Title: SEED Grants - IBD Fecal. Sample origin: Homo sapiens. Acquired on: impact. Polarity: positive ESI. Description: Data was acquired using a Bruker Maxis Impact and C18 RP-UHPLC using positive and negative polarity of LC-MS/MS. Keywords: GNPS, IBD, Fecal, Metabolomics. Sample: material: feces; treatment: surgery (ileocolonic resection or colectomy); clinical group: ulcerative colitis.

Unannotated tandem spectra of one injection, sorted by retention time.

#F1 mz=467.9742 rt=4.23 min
strong (>30%): 89.062 102.070 124.085 133.089 177.118 345.160
medium (5-30%): 73.030 80.057 87.048 134.094 144.082 146.098 166.097 180.110 188.106 196.090 240.121 305.168 346.162 349.196 393.227 437.254

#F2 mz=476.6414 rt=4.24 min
strong (>30%): 89.062 102.070 124.083 133.089
medium (5-30%): 58.044 73.030 80.056 87.046 111.075 134.093 144.080 146.098 152.063 174.078 177.117
weak (<5%): 115.078 117.094 139.056 196.092 221.144 251.085 277.105

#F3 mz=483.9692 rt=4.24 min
strong (>30%): 89.062 102.070 124.084 133.089 177.117 481.944 482.279
medium (5-30%): 73.030 80.056 131.073 144.080 146.098 166.095 221.144 305.168 331.185 349.195 393.225 419.241 437.253 438.260 481.280

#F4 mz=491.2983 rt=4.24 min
strong (>30%): 89.062 133.089 144.080 174.078 177.118
medium (5-30%): 124.084 139.055 152.064 161.068 166.096 188.108 196.092 218.105 221.143 233.077 251.089 277.108 437.254

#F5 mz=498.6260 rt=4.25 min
strong (>30%): 133.089 496.954
medium (5-30%): 89.062 144.080 166.094 177.117 188.108 207.060 218.107 221.146 233.078 240.120 251.090 277.106 321.136 481.281 481.942 482.277

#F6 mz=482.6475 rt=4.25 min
strong (>30%): 89.062 102.070 124.084 133.090 177.117
medium (5-30%): 73.030 80.056 87.045 117.093 144.081 146.098 161.067 221.145 251.090 277.103 287.156 305.165 347.180 393.227 437.256

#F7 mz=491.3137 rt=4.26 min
strong (>30%): 89.061 102.069 124.082 133.088 177.116
medium (5-30%): 58.043 73.030 80.056 87.045 90.065 111.075 131.070 134.091 144.080 146.096 152.061 155.102 174.076 196.090 221.142
weak (<5%): 166.094 251.087

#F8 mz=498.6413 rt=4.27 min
strong (>30%): 89.061 133.088 177.116 496.950
medium (5-30%): 73.029 80.056 102.069 124.082 134.091 144.080 146.096 155.101 166.094 168.111 221.144 251.086 305.164 349.194 375.211 393.224 437.251 481.277

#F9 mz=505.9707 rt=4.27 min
strong (>30%): 89.061 133.088 144.080 174.077 177.116
medium (5-30%): 102.069 137.066 139.053 152.062 161.068 166.093 188.108 196.089 218.106 221.145 240.119 277.103

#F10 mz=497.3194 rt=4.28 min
strong (>30%): 89.061 124.082 133.088 177.117
medium (5-30%): 73.030 80.056 87.046 102.069 134.090 144.080 146.096 166.092 168.111 175.101 199.095 221.140 331.184 349.192 393.223 437.249 438.256 481.276

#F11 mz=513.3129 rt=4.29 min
strong (>30%): 89.060 102.068 133.087 177.114 511.289 511.623
medium (5-30%): 58.043 73.028 80.056 87.045 124.082 134.090 144.079 146.097 166.092 221.143 305.163 349.190 393.221 419.234 437.247 481.270

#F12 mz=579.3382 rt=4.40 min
strong (>30%): 89.057 102.065 124.078 133.082 177.108
medium (5-30%): 73.026 80.052 87.042 131.066 134.086 144.073 146.090 155.096 166.086 221.134
weak (<5%): 58.041 111.070 168.103 178.113 188.100 210.112 576.635

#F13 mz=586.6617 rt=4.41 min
strong (>30%): 89.057 124.077 133.082 144.073 177.108 584.646
medium (5-30%): 73.026 80.052 87.042 102.065 146.090 155.095 166.087 168.103 188.100 221.134 393.203 437.230 481.256 525.283 569.306 584.981

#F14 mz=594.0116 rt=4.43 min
strong (>30%): 89.056 102.064 124.076 133.081 177.106
medium (5-30%): 58.040 73.026 80.051 87.040 131.065 134.085 144.072 146.089 155.094 166.084 188.097 221.132
weak (<5%): 111.069 117.086 175.090 199.120 591.305

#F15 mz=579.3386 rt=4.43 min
strong (>30%): 89.056 102.063 124.075 133.081 177.106
medium (5-30%): 58.040 73.025 80.051 87.041 90.060 111.069 134.084 144.071 146.089 155.094 166.084 188.098 221.133
weak (<5%): 117.088 137.058 178.109 277.088

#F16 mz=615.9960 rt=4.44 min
strong (>30%): 615.996
medium (5-30%): 89.056 124.077 133.081 144.072 166.085 177.107 613.990 614.324
weak (<5%): 80.052 87.040 102.063 134.084 146.089 155.095 188.097 221.132 437.227 481.249 525.275 569.302 613.325

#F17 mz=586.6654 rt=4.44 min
strong (>30%): 89.056 102.064 133.081 144.071 177.106 584.643 584.974
medium (5-30%): 73.026 87.042 103.033 124.076 134.085 146.088 166.085 188.097 221.131 393.201 481.252 525.277 558.000 569.303 570.301

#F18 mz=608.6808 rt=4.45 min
strong (>30%): 89.055 102.062 124.075 133.080 177.105
medium (5-30%): 58.040 73.025 80.050 87.040 111.067 131.063 134.082 144.070 146.086 155.092 166.082 221.129
weak (<5%): 90.058 117.086 178.109 180.094 188.096

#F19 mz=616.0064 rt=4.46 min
strong (>30%): 89.055 133.079 144.070 177.104
medium (5-30%): 73.025 80.050 87.040 102.062 124.075 146.087 155.091 166.083 168.100 188.097 221.129 393.194 437.220 481.247 525.266 613.319 613.984 614.317

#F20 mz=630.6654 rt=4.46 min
strong (>30%): 630.663
medium (5-30%): 89.055 102.062 124.075 133.079 144.070 146.087 166.082 177.105 628.658 628.991
weak (<5%): 155.092 168.098 188.094 210.108 221.128 393.197 437.221 481.244 525.268 569.295 613.318

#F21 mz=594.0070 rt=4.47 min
strong (>30%): 89.055 102.062 124.075 133.080 177.104
medium (5-30%): 73.024 80.050 87.040 111.068 131.063 134.085 144.070 146.089 155.093 166.084 175.089 178.109 218.087 221.130 255.203 532.250 592.269

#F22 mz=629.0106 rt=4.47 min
strong (>30%): 89.055 133.079 144.070 177.104
medium (5-30%): 73.025 80.051 87.039 102.062 124.075 146.087 155.092 166.083 168.100 188.095 210.108 221.129 393.197 437.220 481.244 525.267 569.290 613.318

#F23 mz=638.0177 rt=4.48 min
strong (>30%): 89.054 124.073 133.077 177.101
medium (5-30%): 73.023 80.049 87.038 102.061 131.060 134.081 144.068 146.085 155.090 166.080 188.092 221.125
weak (<5%): 111.066 117.083 168.097 175.085 210.105 635.311

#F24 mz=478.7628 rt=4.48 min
strong (>30%): 73.024 89.054 102.061 133.077 177.102 382.328
medium (5-30%): 58.039 80.050 87.038 124.073 134.081 139.044 144.068 146.085 152.050 155.091 161.055 174.063 196.074 251.065 277.079 383.331

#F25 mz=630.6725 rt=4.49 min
strong (>30%): 89.054 124.073 133.077 144.068 177.101
medium (5-30%): 73.024 80.049 102.061 134.081 146.085 155.092 166.080 168.097 188.091 221.127 393.189 437.212 481.233 569.282 613.308 628.646 628.982

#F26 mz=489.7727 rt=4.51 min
strong (>30%): 89.054 102.061 133.077 177.102
medium (5-30%): 58.039 73.024 80.049 87.038 111.066 117.083 124.072 131.062 134.081 139.043 144.068 146.084 152.050 155.090 174.063 233.056 251.068 481.236

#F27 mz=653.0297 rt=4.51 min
strong (>30%): 89.054 102.061 124.073 133.077 177.102
medium (5-30%): 73.024 80.049 87.038 134.081 144.068 146.085 155.090 166.080 188.093 221.126
weak (<5%): 111.065 113.052 117.083 131.062 175.086 178.106 210.104

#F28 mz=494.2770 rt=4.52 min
strong (>30%): 89.054 102.061 124.072 133.077 177.101
medium (5-30%): 73.023 80.050 87.038 139.043 144.068 146.085 166.081 174.064 196.074 221.127 233.057 305.143 331.155 349.165 393.189 437.212 481.238

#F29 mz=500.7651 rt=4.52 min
strong (>30%): 89.054 102.061 124.073 133.078 177.102
medium (5-30%): 58.039 73.024 80.049 87.039 134.080 139.043 144.067 146.085 152.050 155.090 174.062 221.125 240.098 251.066 277.079 481.236 499.244

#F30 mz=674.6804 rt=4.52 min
strong (>30%): 133.078 674.679
medium (5-30%): 89.053 102.061 124.073 144.068 146.085 166.080 177.102 188.092 221.126 672.672 673.008
weak (<5%): 73.024 80.049 87.038 134.081 155.089 178.105 210.106 232.119 525.262

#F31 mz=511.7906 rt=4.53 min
strong (>30%): 89.055 102.062 124.075 133.079 177.104
medium (5-30%): 58.040 73.025 80.051 87.039 111.067 134.084 139.044 144.070 146.087 152.054 161.058 166.081 174.066 196.079 221.130 251.070 481.244

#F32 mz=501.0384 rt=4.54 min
strong (>30%): 89.055 102.062 124.074 133.080 177.104
medium (5-30%): 58.040 73.025 80.050 87.040 90.058 131.062 134.082 137.057 144.071 146.087 152.052 155.092 174.066 175.088 277.084 499.254 499.496

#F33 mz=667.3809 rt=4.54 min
strong (>30%): 89.055 102.062 124.074 133.079 177.104
medium (5-30%): 73.024 80.051 87.040 131.066 134.082 144.071 146.087 155.092 166.083 175.087 188.093 221.129
weak (<5%): 111.069 117.086 168.099 178.109 199.119

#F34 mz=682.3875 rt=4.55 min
strong (>30%): 89.055 102.062 124.075 133.079 177.105
medium (5-30%): 73.024 80.050 87.040 131.063 134.083 144.070 146.087 155.092 166.082 188.093 221.130
weak (<5%): 111.067 168.098 175.089 178.107 199.117 210.107

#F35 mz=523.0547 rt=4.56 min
strong (>30%): 89.056 102.063 124.076 133.080 177.106
medium (5-30%): 58.040 73.025 80.051 87.040 90.058 111.067 131.065 134.083 144.072 146.089 155.093 166.083 174.068 221.131 481.246
weak (<5%): 139.045 521.519

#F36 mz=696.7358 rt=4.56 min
strong (>30%): 89.056 124.075 133.080 177.106
medium (5-30%): 73.026 80.051 87.041 102.063 131.065 134.082 144.071 146.088 155.093 166.084 168.101 175.091 221.131
weak (<5%): 111.068 178.108 188.097 210.110 694.362

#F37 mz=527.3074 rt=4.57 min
strong (>30%): 89.056 102.063 124.075 133.080 177.105
medium (5-30%): 58.040 73.026 80.052 87.041 131.063 144.072 146.088 152.054 155.093 166.084 221.131 349.169 393.200 437.221 463.240 481.246 525.271

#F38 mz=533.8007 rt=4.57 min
strong (>30%): 89.056 102.063 124.076 133.080 177.105
medium (5-30%): 58.040 73.025 80.051 87.040 134.084 144.071 146.087 155.093 166.084 174.067 175.090 196.080 221.131 532.277
weak (<5%): 131.063 161.060 437.225

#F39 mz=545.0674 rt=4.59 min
strong (>30%): 89.056 102.064 124.076 133.081 177.106
medium (5-30%): 58.041 73.026 80.051 87.040 111.068 131.063 134.085 144.072 146.089 155.094 166.084 174.067 221.130 543.285 543.534
weak (<5%): 137.057 196.080

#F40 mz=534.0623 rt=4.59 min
strong (>30%): 89.056 102.064 124.076 133.081 177.106
medium (5-30%): 58.040 73.025 80.051 87.041 131.064 134.086 144.071 146.088 155.092 221.133
weak (<5%): 111.069 137.059 166.085 437.223 525.277 532.274 532.524

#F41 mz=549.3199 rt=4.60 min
strong (>30%): 89.056 102.063 124.076 133.081 177.106
medium (5-30%): 73.026 80.051 87.040 131.063 134.084 144.072 146.088 155.094 166.084 168.101 174.067 221.132 349.173 393.198 437.224 481.249 525.273

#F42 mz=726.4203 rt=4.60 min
strong (>30%): 89.056 102.063 124.076 133.081 177.106
medium (5-30%): 73.026 80.052 87.040 117.085 131.065 134.084 144.071 146.088 155.094 166.085 168.102 175.088 188.097 221.132
weak (<5%): 113.055 178.110 199.117

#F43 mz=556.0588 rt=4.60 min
strong (>30%): 89.056 102.063 124.076 133.081 177.106
medium (5-30%): 58.041 73.026 80.051 87.040 131.065 134.084 144.071 146.089 155.094 166.084 168.101 174.067 221.132 554.541
weak (<5%): 111.068 117.086 137.058

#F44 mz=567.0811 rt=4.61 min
strong (>30%): 89.057 102.064 124.076 133.081 177.107
medium (5-30%): 58.041 73.026 80.052 87.041 134.084 137.059 144.072 146.089 155.094 166.085 174.068 221.133 565.298 565.548
weak (<5%): 131.064 178.111 196.080

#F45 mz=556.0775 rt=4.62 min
strong (>30%): 89.057 102.064 124.077 133.081 177.107
medium (5-30%): 58.040 73.026 80.052 87.041 131.063 134.084 144.072 146.089 155.094 168.102 221.132 554.545
weak (<5%): 111.070 166.087 174.068 196.080 554.293

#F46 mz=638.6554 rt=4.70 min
strong (>30%): 89.062 124.084 133.090 144.081 177.118
medium (5-30%): 73.031 80.057 87.046 102.070 131.073 134.093 146.098 155.105 166.096 168.113 188.110 221.146 437.255 481.283 525.310 569.337 613.366

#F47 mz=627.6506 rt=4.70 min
strong (>30%): 89.062 102.070 124.084 133.090 144.082 177.118
medium (5-30%): 73.031 80.057 87.046 131.072 134.093 146.098 155.104 166.096 168.112 188.110 221.146 393.225 437.255 481.283 569.339 613.365

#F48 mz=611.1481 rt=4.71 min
strong (>30%): 89.062 102.070 124.084 133.089 177.118
medium (5-30%): 58.044 73.030 80.057 87.047 111.076 131.075 144.083 146.098 155.103 166.095 168.112 221.144
weak (<5%): 90.065 117.095 134.093 137.066 609.361

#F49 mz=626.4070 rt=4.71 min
strong (>30%): 89.062 102.070 124.084 133.090 177.118 623.058
medium (5-30%): 73.031 80.057 87.047 131.074 134.095 144.081 146.098 155.104 166.095 168.112 188.111 221.146 393.224 481.281 541.034 624.061

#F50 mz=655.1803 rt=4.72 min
strong (>30%): 89.063 102.071 124.085 133.091 177.120
medium (5-30%): 58.045 73.031 80.057 87.047 131.075 134.094 144.082 146.099 155.106 166.097 168.114 175.103 221.148
weak (<5%): 117.095 178.123 188.111 199.133

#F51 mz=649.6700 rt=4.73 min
strong (>30%): 89.063 102.071 124.085 133.091 177.120
medium (5-30%): 58.045 73.032 80.057 87.047 131.074 134.095 144.082 146.100 155.105 166.097 168.114 188.111 221.149 393.230 437.257 481.286 613.374

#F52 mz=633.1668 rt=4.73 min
strong (>30%): 89.062 102.071 124.085 133.091 177.119
medium (5-30%): 58.045 73.031 80.057 87.047 111.076 117.095 131.075 134.094 144.082 146.099 155.105 166.097 168.114 221.148
weak (<5%): 113.064 175.104 631.384

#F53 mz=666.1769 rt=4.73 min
strong (>30%): 89.063 102.071 124.085 133.091 177.120
medium (5-30%): 73.031 80.057 87.047 131.074 134.094 144.083 146.100 155.105 166.097 168.114 221.148
weak (<5%): 58.045 111.077 117.095 175.104 178.123 199.133

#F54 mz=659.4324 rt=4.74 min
strong (>30%): 89.063 102.071 124.085 133.091 177.119
medium (5-30%): 73.031 80.058 87.047 131.074 134.094 144.083 146.099 155.104 166.097 168.114 188.112 221.149 393.231 437.256 481.285 613.370 657.399

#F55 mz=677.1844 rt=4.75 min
strong (>30%): 89.061 102.070 124.083 133.089 177.117
medium (5-30%): 73.030 80.056 87.046 131.072 134.092 144.080 146.097 155.103 168.111 221.144
weak (<5%): 58.044 111.075 113.062 117.093 166.094 175.101 178.120

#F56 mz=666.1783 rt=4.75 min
strong (>30%): 89.061 102.070 124.083 133.089 177.116
medium (5-30%): 73.030 80.056 87.046 131.072 134.092 144.080 146.097 155.103 168.111 175.101 221.145
weak (<5%): 58.044 111.075 113.061 117.093 178.120 199.130

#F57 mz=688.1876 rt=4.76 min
strong (>30%): 89.061 102.070 124.083 133.089 177.116
medium (5-30%): 73.030 80.056 87.046 131.072 134.092 144.080 146.097 155.103 166.094 168.111 175.100 221.144
weak (<5%): 111.075 113.062 117.093 178.120 199.131

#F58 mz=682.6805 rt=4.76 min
strong (>30%): 89.061 102.069 124.083 133.088 177.117
medium (5-30%): 73.030 80.056 87.046 117.093 131.072 134.092 144.080 146.097 155.103 166.094 168.111 188.108 221.144 481.278 525.307 657.391
weak (<5%): 393.220

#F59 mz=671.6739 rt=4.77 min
strong (>30%): 89.061 102.070 124.083 133.089 177.117
medium (5-30%): 58.044 73.030 80.056 87.046 111.075 131.071 144.080 146.098 155.102 166.095 168.110 188.108 210.122 221.144 481.279 613.363 657.394

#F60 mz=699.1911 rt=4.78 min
strong (>30%): 89.060 102.068 124.082 133.087 177.115
medium (5-30%): 73.029 80.055 87.045 131.070 134.091 146.095 155.101 168.109 175.098 221.142
weak (<5%): 58.043 111.074 113.061 117.092 144.079 178.118 199.129

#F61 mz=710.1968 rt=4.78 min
strong (>30%): 89.060 102.068 124.082 133.087 177.115
medium (5-30%): 73.029 80.055 87.045 117.092 131.071 134.090 144.078 146.095 155.101 168.110 221.142
weak (<5%): 58.043 111.074 113.061 175.098 178.117 199.128

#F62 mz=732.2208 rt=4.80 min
strong (>30%): 89.061 102.070 124.083 133.089 177.117
medium (5-30%): 73.030 80.056 87.046 131.072 134.092 146.097 155.103 168.111 221.145
weak (<5%): 58.044 111.075 113.062 117.093 144.080 175.100 178.121 199.131

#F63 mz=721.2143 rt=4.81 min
strong (>30%): 89.061 102.070 124.083 133.089 177.117
medium (5-30%): 73.030 80.056 87.046 117.094 131.073 134.092 146.097 155.103 168.111 221.145
weak (<5%): 58.044 111.075 115.078 159.106 175.101 178.119 199.130
